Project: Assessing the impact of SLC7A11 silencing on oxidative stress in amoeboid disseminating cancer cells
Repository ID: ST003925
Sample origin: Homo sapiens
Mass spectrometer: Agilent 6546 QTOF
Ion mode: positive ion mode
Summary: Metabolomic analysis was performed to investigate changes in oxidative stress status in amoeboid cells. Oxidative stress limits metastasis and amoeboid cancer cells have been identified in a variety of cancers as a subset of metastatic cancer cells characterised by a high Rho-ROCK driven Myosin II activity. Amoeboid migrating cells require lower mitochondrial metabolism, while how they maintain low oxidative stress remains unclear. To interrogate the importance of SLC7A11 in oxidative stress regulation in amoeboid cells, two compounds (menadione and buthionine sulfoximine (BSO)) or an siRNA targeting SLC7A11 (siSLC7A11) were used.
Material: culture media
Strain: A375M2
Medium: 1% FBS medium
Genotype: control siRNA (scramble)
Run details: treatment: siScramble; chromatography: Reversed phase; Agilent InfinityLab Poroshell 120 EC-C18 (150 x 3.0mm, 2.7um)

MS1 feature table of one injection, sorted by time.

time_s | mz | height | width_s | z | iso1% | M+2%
233 | 390.189 | 1.7e4 | 11 | 1 | 21 | -
233 | 418.175 | 1.1e4 | 9 | 1 | 37 | 20
233 | 320.130 | 9.0e3 | 13 | 1 | 20 | -
233 | 163.052 | 8.1e3 | 13 | - | - | -
234 | 434.152 | 2.2e4 | 9 | 1 | 21 | -
234 | 279.115 | 1.6e4 | 12 | - | - | -
234 | 162.057 | 1.2e4 | 16 | - | - | -
234 | 216.053 | 1.2e4 | 21 | - | - | -
234 | 412.170 | 9.8e3 | 11 | 1 | 30 | -
234 | 302.053 | 6.0e3 | 14 | - | - | -
234 | 492.110 | 5.9e3 | 11 | 1 | 28 | -
234 | 435.085 | 5.8e3 | 14 | - | - | -
234 | 190.992 | 5.8e3 | 11 | - | - | -
234 | 238.035 | 5.7e3 | 16 | - | - | -
234 | 126.127 | 5.6e3 | 20 | - | - | -
234 | 324.034 | 5.5e3 | 14 | - | - | -
235 | 140.067 | 2.1e4 | 15 | 1 | 9 | -
235 | 353.051 | 1.0e4 | 12 | - | - | -
235 | 136.047 | 8.6e3 | 19 | - | - | -
235 | 339.988 | 6.9e3 | 21 | - | - | -
235 | 440.169 | 6.3e3 | 8 | - | - | -
235 | 471.055 | 6.3e3 | 13 | - | - | -
236 | 359.067 | 6.8e3 | 11 | - | - | -
236 | 301.109 | 5.5e3 | 13 | - | - | -
237 | 353.977 | 1.9e4 | 17 | 1 | 12 | -
237 | 375.959 | 1.7e4 | 15 | 1 | 11 | -
237 | 515.018 | 9.4e3 | 11 | 1 | 21 | -
237 | 316.018 | 5.3e3 | 18 | 1 | 30 | -
238 | 202.037 | 9.5e3 | 15 | - | - | -
238 | 158.995 | 5.7e3 | 18 | - | - | -
239 | 242.916 | 3.6e4 | 26 | - | - | -
239 | 331.995 | 2.3e4 | 16 | - | - | -
239 | 369.944 | 5.9e3 | 15 | - | - | -
241 | 264.897 | 1.5e4 | 24 | - | - | -
244 | 922.003 | 7.8e3 | 21 | 1 | 26 | -
244 | 224.905 | 7.4e3 | 25 | - | - | -
244 | 346.896 | 5.4e3 | 8 | - | - | -
248 | 236.899 | 3.2e4 | 13 | - | - | -
248 | 456.825 | 8.9e3 | 15 | - | - | -
248 | 246.933 | 6.1e3 | 11 | - | - | -
248 | 126.935 | 5.2e3 | 6 | - | - | -
249 | 394.979 | 1.5e4 | 15 | 1 | 13 | -
249 | 176.970 | 1.4e4 | 10 | - | - | -
249 | 258.881 | 1.1e4 | 13 | - | - | -
249 | 298.868 | 8.4e3 | 7 | - | - | -
250 | 118.920 | 3.0e4 | 9 | - | - | -
250 | 158.960 | 2.7e4 | 13 | - | - | -
250 | 198.939 | 1.1e4 | 10 | - | - | -
250 | 116.941 | 9.9e3 | 9 | - | - | -
250 | 218.888 | 8.5e3 | 14 | - | - | -
250 | 669.289 | 8.0e3 | 5 | 1 | 44 | -
250 | 102.925 | 7.6e3 | 9 | - | - | -
250 | 428.827 | 6.5e3 | 9 | - | - | -
250 | 180.929 | 6.1e3 | 11 | - | - | -
250 | 416.960 | 5.3e3 | 15 | - | - | -
251 | 412.861 | 1.3e4 | 14 | - | - | -
251 | 390.879 | 1.1e4 | 11 | - | - | -
251 | 434.843 | 9.7e3 | 15 | - | - | -
252 | 128.985 | 2.4e4 | 3 | - | - | -
252 | 110.974 | 1.9e4 | 4 | - | - | -
252 | 100.021 | 1.6e4 | 5 | - | - | -
252 | 146.026 | 1.5e4 | 5 | - | - | -
252 | 218.938 | 1.4e4 | 10 | - | - | -
252 | 100.990 | 1.2e4 | 3 | - | - | -
252 | 310.115 | 9.1e3 | 5 | - | - | -
252 | 310.106 | 8.7e3 | 5 | - | - | -
252 | 508.049 | 8.6e3 | 5 | - | - | -
252 | 257.977 | 8.4e3 | 4 | - | - | -
252 | 219.017 | 8.3e3 | 9 | - | - | -
252 | 192.031 | 7.2e3 | 5 | - | - | -
252 | 530.032 | 7.1e3 | 3 | - | - | -
252 | 214.013 | 6.4e3 | 5 | - | - | -
253 | 262.127 | 2.8e4 | 6 | 1 | 11 | -
253 | 492.084 | 1.6e4 | 6 | 1 | 20 | -
253 | 486.068 | 1.5e4 | 6 | 1 | 14 | -
253 | 254.149 | 1.5e4 | 5 | - | - | -
253 | 158.117 | 1.3e4 | 6 | - | - | -
253 | 199.106 | 1.2e4 | 7 | - | - | -
253 | 188.004 | 1.0e4 | 3 | - | - | -
253 | 147.112 | 9.6e3 | 6 | - | - | -
253 | 227.138 | 9.0e3 | 5 | - | - | -
253 | 303.105 | 8.4e3 | 5 | - | - | -
253 | 167.092 | 8.3e3 | 5 | - | - | -
253 | 181.106 | 7.3e3 | 4 | - | - | -
253 | 112.075 | 7.0e3 | 6 | - | - | -
253 | 156.101 | 6.5e3 | 5 | - | - | -
253 | 280.137 | 6.3e3 | 5 | - | - | -
253 | 514.067 | 6.1e3 | 6 | - | - | -
253 | 530.129 | 5.9e3 | 4 | - | - | -
253 | 220.106 | 5.7e3 | 4 | - | - | -
253 | 321.011 | 5.7e3 | 4 | - | - | -
253 | 111.031 | 5.7e3 | 4 | - | - | -
253 | 363.967 | 5.5e3 | 6 | - | - | -
253 | 352.159 | 5.3e3 | 6 | - | - | -
254 | 508.148 | 2.7e4 | 5 | - | - | -
254 | 502.132 | 1.6e4 | 4 | - | - | -
254 | 154.968 | 1.4e4 | 8 | - | - | -
254 | 722.156 | 1.3e4 | 4 | - | - | -
254 | 204.122 | 1.1e4 | 5 | - | - | -
254 | 380.030 | 1.1e4 | 6 | - | - | -
